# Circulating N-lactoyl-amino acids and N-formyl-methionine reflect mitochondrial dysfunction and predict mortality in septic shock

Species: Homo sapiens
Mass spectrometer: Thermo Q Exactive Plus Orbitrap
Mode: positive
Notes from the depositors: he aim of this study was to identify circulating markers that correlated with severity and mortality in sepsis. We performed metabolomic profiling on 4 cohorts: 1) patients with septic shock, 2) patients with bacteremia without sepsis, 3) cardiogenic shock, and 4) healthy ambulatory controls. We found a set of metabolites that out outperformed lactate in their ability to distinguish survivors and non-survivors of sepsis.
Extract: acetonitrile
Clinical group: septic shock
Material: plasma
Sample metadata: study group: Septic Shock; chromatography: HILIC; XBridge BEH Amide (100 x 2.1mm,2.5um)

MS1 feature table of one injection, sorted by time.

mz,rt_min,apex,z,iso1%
204.013,5.76,1.5e6,-,-
309.977,5.76,1.4e6,-,-
530.018,5.76,1.3e6,-,-
614.028,5.76,1.3e6,-,-
202.006,5.76,1.2e6,-,-
134.019,5.76,1.1e6,-,-
244.006,5.76,1.0e6,-,-
696.031,5.76,1.0e6,-,-
225.157,5.76,9.8e5,-,-
391.980,5.76,8.9e5,-,-
78.046,5.76,8.6e5,-,-
307.971,5.76,8.0e5,-,-
612.021,5.76,8.0e5,-,-
576.498,5.76,7.5e5,-,-
637.989,5.76,7.4e5,-,-
575.976,5.76,7.1e5,-,-
389.973,5.76,7.0e5,-,-
534.975,5.76,6.8e5,-,-
628.959,5.76,6.8e5,-,-
104.956,5.76,6.7e5,-,-
241.998,5.76,6.5e5,-,-
694.024,5.76,6.5e5,-,-
776.990,5.76,6.3e5,-,-
778.033,5.76,6.1e5,-,-
473.984,5.76,6.0e5,-,-
710.962,5.76,5.4e5,-,-
657.980,5.76,5.3e5,-,-
268.850,5.76,5.3e5,-,-
616.978,5.76,5.3e5,-,-
301.990,5.76,5.0e5,-,-
370.083,5.76,4.2e5,-,-
553.980,5.76,4.1e5,-,-
535.497,5.76,4.1e5,-,-
617.501,5.76,4.0e5,-,-
137.984,5.76,3.6e5,-,-
135.003,5.76,3.5e5,-,-
780.985,5.76,2.6e5,-,-
366.012,5.78,1.2e6,-,-
555.987,5.78,7.4e5,-,-
75.444,5.78,7.4e5,-,-
128.948,5.78,5.5e5,-,-
635.982,5.78,5.1e5,-,-
720.517,5.78,5.1e5,-,-
949.484,5.78,4.4e5,-,-
298.025,5.78,4.4e5,-,-
588.479,5.78,4.3e5,-,-
104.985,5.78,3.9e5,-,-
439.160,5.78,3.5e5,-,-
978.004,5.78,3.5e5,-,-
833.967,5.78,3.0e5,-,-
964.958,5.78,2.0e5,-,-
813.999,5.80,1.2e6,1,22
78.107,5.80,3.8e5,-,-
487.039,5.81,1.6e6,-,-
187.003,5.81,1.5e6,-,-
345.015,5.81,1.3e6,-,-
651.045,5.81,1.2e6,-,-
427.017,5.81,8.5e5,-,-
428.997,5.81,8.1e5,-,-
147.022,5.81,6.9e5,-,-
867.482,5.81,6.1e5,-,-
675.006,5.81,5.1e5,-,-
646.999,5.81,4.1e5,-,-
638.513,5.81,4.0e5,-,-
966.022,5.81,3.9e5,-,-
937.506,5.81,2.9e5,-,-
658.980,5.81,2.8e5,-,-
950.960,5.81,2.7e5,-,-
219.048,5.83,1.2e6,-,-
263.012,5.83,9.9e5,-,-
802.020,5.83,7.9e5,-,-
511.000,5.83,7.5e5,-,-
733.048,5.83,5.5e5,-,-
761.519,5.83,5.0e5,-,-
509.020,5.83,5.0e5,-,-
673.026,5.83,4.7e5,-,-
514.968,5.83,4.4e5,-,-
802.519,5.83,3.6e5,-,-
186.909,5.83,3.2e5,-,-
123.003,5.83,2.0e5,-,-
772.997,5.85,1.5e6,2,51
274.975,5.85,1.0e6,-,-
252.993,5.85,7.6e5,-,-
826.481,5.85,6.5e5,-,-
356.978,5.85,5.9e5,-,-
268.949,5.85,5.0e5,-,-
348.986,5.85,4.1e5,-,-
438.981,5.85,3.6e5,-,-
181.008,5.85,3.5e5,-,-
927.028,5.85,3.3e5,-,-
184.980,5.87,1.3e6,-,-
162.998,5.87,1.2e6,-,-
650.494,5.87,1.1e6,-,-
855.000,5.87,1.0e6,-,-
720.016,5.87,9.9e5,-,-
732.498,5.87,8.7e5,-,-
75.444,5.87,8.4e5,-,-
638.012,5.87,7.7e5,-,-
415.143,5.87,7.2e5,-,-
497.146,5.87,6.5e5,-,-
527.991,5.87,5.4e5,-,-
884.021,5.87,5.1e5,-,-
84.556,5.87,4.8e5,-,-
78.107,5.87,4.5e5,-,-
592.954,5.87,3.2e5,-,-
378.062,5.87,3.2e5,-,-
564.995,5.87,3.1e5,-,-
93.667,5.87,2.7e5,-,-
729.001,5.87,2.6e5,-,-
87.749,5.87,2.6e5,-,-
581.992,5.89,9.1e5,-,-
499.990,5.89,7.5e5,-,-
105.004,5.89,7.0e5,-,-
775.020,5.89,5.7e5,-,-
663.996,5.89,5.6e5,1,67
603.035,5.89,5.1e5,-,-
251.983,5.89,4.4e5,-,-
244.954,5.89,3.3e5,-,-
597.512,5.89,2.4e5,-,-
625.017,5.91,1.4e6,-,-
611.014,5.91,1.4e6,-,-
707.020,5.91,1.4e6,-,-
170.062,5.91,1.3e6,-,-
543.014,5.91,1.2e6,-,-
529.011,5.91,1.2e6,-,-
570.012,5.91,1.1e6,-,-
441.094,5.91,1.1e6,-,-
847.065,5.91,1.0e6,-,-
789.022,5.91,9.1e5,-,-
652.016,5.91,8.8e5,-,-
207.014,5.91,7.9e5,-,-
693.018,5.91,7.5e5,-,-
523.098,5.91,7.3e5,-,-
687.104,5.91,7.3e5,-,-
540.992,5.91,7.2e5,-,-
459.031,5.91,7.2e5,-,-
734.019,5.91,6.6e5,-,-
871.026,5.91,6.4e5,-,-
104.980,5.91,6.3e5,-,-
377.029,5.91,6.0e5,-,-
552.972,5.91,5.9e5,-,-
488.009,5.91,5.8e5,-,-
371.020,5.91,5.1e5,-,-
253.015,5.91,4.9e5,-,-
541.034,5.91,4.9e5,-,-
570.514,5.91,3.8e5,-,-
716.977,5.91,3.3e5,-,-
186.966,5.91,3.2e5,-,-
511.970,5.91,2.8e5,-,-
675.976,5.93,4.3e5,-,-
268.971,5.93,4.1e5,-,-
104.983,5.93,3.9e5,-,-
268.962,5.93,3.1e5,-,-
186.979,5.93,2.8e5,-,-
756.959,5.93,2.0e5,-,-
282.044,5.95,7.4e5,-,-
364.047,5.95,7.1e5,-,-
528.053,5.95,4.2e5,-,-
269.061,5.95,2.6e5,-,-
826.981,5.95,2.5e5,-,-
304.026,5.95,2.3e5,-,-
399.033,5.97,1.3e6,-,-
314.020,5.97,1.1e6,-,-
481.036,5.97,1.1e6,-,-
563.039,5.97,8.7e5,-,-
257.009,5.97,8.3e5,-,-
90.977,5.97,7.0e5,-,-
422.994,5.97,5.6e5,-,-
106.050,5.97,4.9e5,-,-
269.046,5.97,4.4e5,-,-
446.050,5.97,3.5e5,-,-
504.998,5.97,3.5e5,-,-
610.056,5.97,3.3e5,-,-
727.044,5.97,3.1e5,-,-
109.060,5.99,1.6e6,-,-
87.977,5.99,8.9e5,-,-
340.991,5.99,8.5e5,-,-
241.154,5.99,6.9e5,-,-
105.005,5.99,6.8e5,-,-
232.017,5.99,6.3e5,-,-
478.026,5.99,3.2e5,-,-
110.071,5.99,3.1e5,-,-
560.029,5.99,2.6e5,-,-
255.986,5.99,2.6e5,-,-
105.065,5.99,1.9e5,-,-
155.043,6.01,1.1e6,-,-
341.031,6.01,9.0e5,-,-
133.061,6.01,8.6e5,-,-
259.028,6.01,8.3e5,-,-
226.998,6.01,3.5e5,-,-
364.992,6.01,2.2e5,-,-
362.095,6.03,1.3e6,-,-
109.026,6.03,9.1e5,-,-
332.106,6.03,6.2e5,-,-
296.066,6.03,5.4e5,-,-
184.074,6.03,4.3e5,-,-
587.040,6.03,3.3e5,-,-
944.426,6.03,2.2e5,-,-
80.948,6.03,2.0e5,-,-
521.928,6.04,1.4e6,-,-
414.109,6.04,7.2e5,-,-
914.903,6.04,5.6e5,-,-
481.429,6.04,3.7e5,-,-
868.957,6.04,2.9e5,-,-
598.872,6.04,2.3e5,-,-
239.014,6.06,1.6e6,-,-
168.946,6.06,1.3e6,-,-
492.907,6.06,1.0e6,-,-
750.897,6.06,1.0e6,-,-
130.958,6.06,1.0e6,-,-
217.082,6.06,7.9e5,-,-
533.909,6.06,7.1e5,-,-
239.064,6.06,6.8e5,-,-
321.017,6.06,6.1e5,-,-
128.960,6.06,4.7e5,-,-
400.903,6.06,3.3e5,-,-
955.905,6.06,3.0e5,-,-
788.935,6.06,2.2e5,-,-
680.875,6.06,1.9e5,-,-
128.937,6.06,1.7e5,-,-
574.911,6.08,7.8e5,2,35
274.911,6.08,6.7e5,-,-
294.939,6.08,5.7e5,-,-
657.414,6.08,3.9e5,-,-
296.060,6.08,3.2e5,-,-
296.918,6.08,2.8e5,-,-
996.906,6.08,2.8e5,-,-
967.887,6.08,2.4e5,-,-
410.905,6.08,2.0e5,-,-
885.884,6.08,1.9e5,-,-
956.405,6.08,1.5e5,-,-
148.061,6.10,1.2e6,-,-
170.092,6.10,9.9e5,-,-
296.009,6.10,9.3e5,-,-
214.056,6.10,6.6e5,-,-
253.999,6.10,4.3e5,-,-
378.062,6.10,3.6e5,-,-
481.931,6.10,3.4e5,-,-
510.952,6.10,3.3e5,-,-
128.944,6.10,1.7e5,-,-
104.998,6.12,1.5e6,-,-
269.018,6.12,1.3e6,-,-
668.894,6.12,1.1e6,-,-
384.073,6.12,1.1e6,-,-
832.900,6.12,1.1e6,1,19
738.917,6.12,1.0e6,-,-
697.915,6.12,9.4e5,-,-
128.958,6.12,9.0e5,-,-
302.070,6.12,8.3e5,-,-
268.975,6.12,8.3e5,-,-
105.005,6.12,8.1e5,-,-
187.007,6.12,8.1e5,-,-
602.922,6.12,7.1e5,-,-
727.437,6.12,7.0e5,2,88
176.103,6.12,7.0e5,-,-
75.444,6.12,6.8e5,-,-
686.436,6.12,6.5e5,2,48
269.051,6.12,5.4e5,-,-
104.981,6.12,5.4e5,-,-
791.898,6.12,5.2e5,-,-
271.422,6.12,5.1e5,-,-
645.435,6.12,5.0e5,-,-
266.608,6.12,4.7e5,-,-
902.922,6.12,4.7e5,-,-
548.079,6.12,4.4e5,-,-
104.408,6.12,4.3e5,-,-
630.083,6.12,4.2e5,-,-
187.024,6.12,4.2e5,-,-
428.124,6.12,4.1e5,-,-
105.582,6.12,4.0e5,-,-
292.946,6.12,3.9e5,-,-
460.015,6.12,3.8e5,-,-
356.913,6.12,3.7e5,-,-
123.042,6.12,3.6e5,-,-
862.422,6.12,3.5e5,-,-
692.854,6.12,3.5e5,-,-
318.901,6.12,3.3e5,-,-
541.951,6.12,2.9e5,-,-
128.905,6.12,2.7e5,-,-
780.419,6.12,2.6e5,-,-
185.608,6.12,2.6e5,-,-
128.970,6.12,2.4e5,-,-
340.882,6.12,2.1e5,-,-
463.886,6.12,1.6e5,-,-
518.966,6.14,1.2e6,-,-
704.954,6.14,1.2e6,-,-
646.912,6.14,6.0e5,-,-
943.925,6.14,5.9e5,-,-
186.982,6.14,5.8e5,-,-
268.853,6.14,5.1e5,-,-
984.925,6.14,4.8e5,-,-
684.925,6.14,4.5e5,-,-
563.431,6.14,4.3e5,2,113
522.430,6.14,4.3e5,-,-
251.952,6.14,4.3e5,-,-
604.433,6.14,4.0e5,-,-
624.930,6.14,3.8e5,-,-
186.911,6.14,3.5e5,-,-
908.983,6.14,3.2e5,-,-
278.944,6.14,3.0e5,-,-
706.933,6.14,3.0e5,-,-
187.013,6.14,2.7e5,-,-
188.398,6.14,2.6e5,-,-
169.980,6.14,2.6e5,-,-
129.003,6.14,2.4e5,-,-
93.667,6.14,2.3e5,-,-
674.456,6.16,1.4e6,-,-
786.955,6.16,1.1e6,-,-
128.949,6.16,9.8e5,-,-
756.459,6.16,9.2e5,-,-
960.965,6.16,8.4e5,2,69
172.980,6.16,8.2e5,-,-
931.944,6.16,8.1e5,-,-
861.922,6.16,7.7e5,-,-
269.148,6.16,5.7e5,-,-
809.441,6.16,5.7e5,2,114
891.445,6.16,4.6e5,2,87
292.943,6.16,4.6e5,-,-
932.446,6.16,4.5e5,-,-
674.956,6.16,4.3e5,-,-
950.962,6.16,4.0e5,-,-
292.976,6.16,4.0e5,-,-
973.445,6.16,3.4e5,-,-
510.937,6.16,3.0e5,-,-
268.936,6.16,2.3e5,-,-
766.928,6.16,2.3e5,-,-
476.962,6.16,2.0e5,-,-
767.938,6.18,1.4e6,2,51
744.478,6.18,1.2e6,-,-
826.481,6.18,1.0e6,-,-
510.450,6.18,9.9e5,-,-
773.500,6.18,9.1e5,-,-
592.453,6.18,9.0e5,-,-
779.918,6.18,8.4e5,-,-
838.462,6.18,8.2e5,-,-
879.464,6.18,7.7e5,-,-
814.500,6.18,7.3e5,-,-
78.107,6.18,6.4e5,-,-
937.504,6.18,5.3e5,-,-
582.994,6.18,4.2e5,-,-
761.518,6.18,4.0e5,-,-
575.976,6.18,3.2e5,-,-
520.945,6.18,2.5e5,-,-
96.329,6.18,2.3e5,-,-
498.469,6.20,1.6e6,-,-
732.497,6.20,1.5e6,2,50
855.000,6.20,1.5e6,1,23
919.963,6.20,1.3e6,2,58
896.002,6.20,1.2e6,-,-
75.444,6.20,1.1e6,-,-
638.012,6.20,1.1e6,-,-
785.479,6.20,1.1e6,-,-
972.945,6.20,1.1e6,-,-
937.004,6.20,1.0e6,-,-
418.989,6.20,1.0e6,-,-
551.451,6.20,9.1e5,-,-
660.964,6.20,9.0e5,-,-
715.457,6.20,7.8e5,-,-
336.986,6.20,7.7e5,-,-
820.920,6.20,7.7e5,-,-
104.998,6.20,7.5e5,-,-
884.022,6.20,7.3e5,-,-
797.460,6.20,7.2e5,-,-
500.992,6.20,6.9e5,-,-
84.556,6.20,6.7e5,-,-
810.916,6.20,6.4e5,-,-
742.967,6.20,6.2e5,-,-
469.448,6.20,5.9e5,-,-
989.984,6.20,5.4e5,-,-
728.915,6.20,5.3e5,-,-
855.502,6.20,5.2e5,2,65
105.000,6.20,4.9e5,-,-
679.515,6.20,4.6e5,-,-
87.218,6.20,4.6e5,-,-
638.513,6.20,4.3e5,-,-
427.944,6.20,3.9e5,-,-
843.521,6.20,3.8e5,-,-
555.000,6.20,3.8e5,-,-
556.008,6.20,3.6e5,-,-
434.984,6.20,3.5e5,-,-
966.023,6.20,3.4e5,-,-
925.523,6.20,3.0e5,-,-
623.954,6.20,2.9e5,-,-
308.990,6.20,2.9e5,-,-
705.957,6.20,2.6e5,-,-
978.505,6.20,2.6e5,-,-
745.623,6.20,2.5e5,-,-
108.249,6.20,2.2e5,-,-
598.991,6.20,2.2e5,-,-
698.981,6.20,2.1e5,-,-
72.220,6.20,1.8e5,-,-
270.977,6.22,1.5e6,-,-
720.015,6.22,1.4e6,-,-
662.475,6.22,1.4e6,-,-
802.018,6.22,1.2e6,2,56
849.940,6.22,1.0e6,2,62
228.022,6.22,9.9e5,-,-
633.454,6.22,8.6e5,-,-
867.483,6.22,8.0e5,-,-
908.484,6.22,7.8e5,-,-
